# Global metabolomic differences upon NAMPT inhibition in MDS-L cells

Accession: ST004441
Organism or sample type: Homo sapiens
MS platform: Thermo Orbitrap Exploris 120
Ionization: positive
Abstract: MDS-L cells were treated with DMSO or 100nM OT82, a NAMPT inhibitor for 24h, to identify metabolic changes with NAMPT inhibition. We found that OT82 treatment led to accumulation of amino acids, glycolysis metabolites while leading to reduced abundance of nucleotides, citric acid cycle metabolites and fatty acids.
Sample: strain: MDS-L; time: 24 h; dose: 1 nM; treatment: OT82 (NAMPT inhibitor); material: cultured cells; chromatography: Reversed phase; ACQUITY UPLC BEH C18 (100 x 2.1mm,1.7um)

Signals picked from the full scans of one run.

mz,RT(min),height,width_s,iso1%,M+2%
170.096,1.84,2.1e5,18,-,-
73.065,1.84,2.0e5,2,-,-
194.081,1.84,2.0e5,1,-,-
240.181,1.85,4.0e5,1,-,-
99.014,1.85,3.3e5,1,-,-
89.008,1.85,3.2e5,18,-,-
245.136,1.85,3.1e5,1,-,-
172.956,1.85,2.8e5,14,-,-
426.218,1.85,2.5e5,20,-,-
321.131,1.86,1.7e5,2,-,-
325.126,1.86,1.5e5,2,-,-
98.984,1.86,1.4e5,6,-,-
125.986,1.86,1.0e5,4,-,-
303.058,1.86,9.1e4,5,-,-
355.064,1.86,3.5e5,2,-,-
112.519,1.86,2.8e5,9,-,-
108.518,1.86,2.2e5,8,-,-
209.115,1.86,1.8e5,2,-,-
174.953,1.86,1.1e5,7,-,-
99.014,1.87,3.3e5,1,-,-
194.115,1.87,2.1e5,2,-,-
271.115,1.87,1.6e5,4,-,-
112.528,1.87,1.5e5,15,-,-
143.959,1.87,1.2e5,11,-,-
172.133,1.87,1.1e5,2,-,-
237.109,1.87,8.3e4,3,-,-
295.115,1.87,8.1e4,4,-,-
100.014,1.87,2.3e5,9,-,-
126.972,1.87,1.6e5,10,-,-
120.026,1.87,1.5e5,10,-,-
405.239,1.87,1.3e5,10,-,-
128.904,1.87,7.9e4,8,-,-
344.215,1.87,7.9e4,10,-,-
154.967,1.87,7.6e4,11,-,-
375.099,1.88,1.9e5,2,-,-
491.288,1.88,1.6e5,1,61,-
311.146,1.88,1.2e5,5,-,-
186.222,1.88,1.2e5,2,-,-
160.043,1.88,1.1e5,2,-,-
130.050,1.88,8.6e4,7,-,-
225.535,1.88,7.5e4,2,-,-
143.034,1.88,6.7e4,6,-,-
155.993,1.88,6.5e4,2,-,-
360.751,1.88,2.9e5,2,26,-
251.185,1.88,2.5e5,2,-,-
116.071,1.88,1.0e5,12,-,-
178.991,1.88,9.8e4,12,-,-
109.515,1.88,9.3e4,4,-,-
225.112,1.88,6.3e4,2,-,-
137.133,1.89,5.0e5,3,-,-
496.340,1.89,1.5e5,6,-,-
265.104,1.89,1.2e5,4,-,-
325.162,1.89,1.0e5,8,-,-
81.070,1.89,7.7e4,1,-,-
102.092,1.89,6.0e4,7,-,-
291.120,1.89,5.9e4,5,-,-
119.528,1.89,1.6e5,10,-,-
101.012,1.89,1.0e5,5,-,-
879.517,1.89,9.7e4,3,-,-
530.324,1.89,9.0e4,5,-,-
171.101,1.89,6.1e4,4,-,-
140.962,1.89,5.9e4,7,-,-
99.014,1.89,4.0e5,13,-,-
198.149,1.89,2.5e5,1,-,-
238.141,1.89,1.8e5,1,-,-
253.177,1.89,1.7e5,1,-,-
177.164,1.89,1.1e5,2,-,-
879.317,1.89,1.1e5,7,-,-
111.969,1.89,1.0e5,9,-,-
199.180,1.89,9.2e4,14,-,-
357.152,1.89,9.0e4,2,-,-
97.065,1.89,7.7e4,5,-,-
161.970,1.89,7.2e4,8,-,-
262.238,1.90,3.2e5,1,-,-
216.159,1.90,1.4e5,1,-,-
158.190,1.90,1.2e5,1,-,-
362.217,1.90,1.1e5,2,-,-
187.096,1.90,1.0e5,3,-,-
91.009,1.90,9.2e4,6,-,-
213.112,1.90,7.0e4,4,-,-
165.091,1.90,5.8e4,4,-,-
158.986,1.90,4.2e5,12,-,-
456.126,1.90,4.1e5,2,27,-
117.960,1.90,3.3e5,11,-,-
334.186,1.90,1.9e5,3,-,-
876.719,1.90,1.8e5,6,-,-
299.149,1.90,1.8e5,3,-,-
203.081,1.90,1.7e5,1,-,-
267.156,1.90,1.6e5,3,-,-
227.164,1.90,7.4e4,2,-,-
277.105,1.90,7.3e4,3,-,-
343.174,1.90,6.1e4,4,-,-
223.094,1.90,5.6e4,1,-,-
91.505,1.91,4.4e5,13,-,-
260.222,1.91,2.5e5,2,-,-
244.227,1.91,2.5e5,1,-,-
133.975,1.91,1.4e5,8,-,-
337.162,1.91,8.9e4,8,-,-
313.162,1.91,8.6e4,4,-,-
155.992,1.91,6.4e4,8,-,-
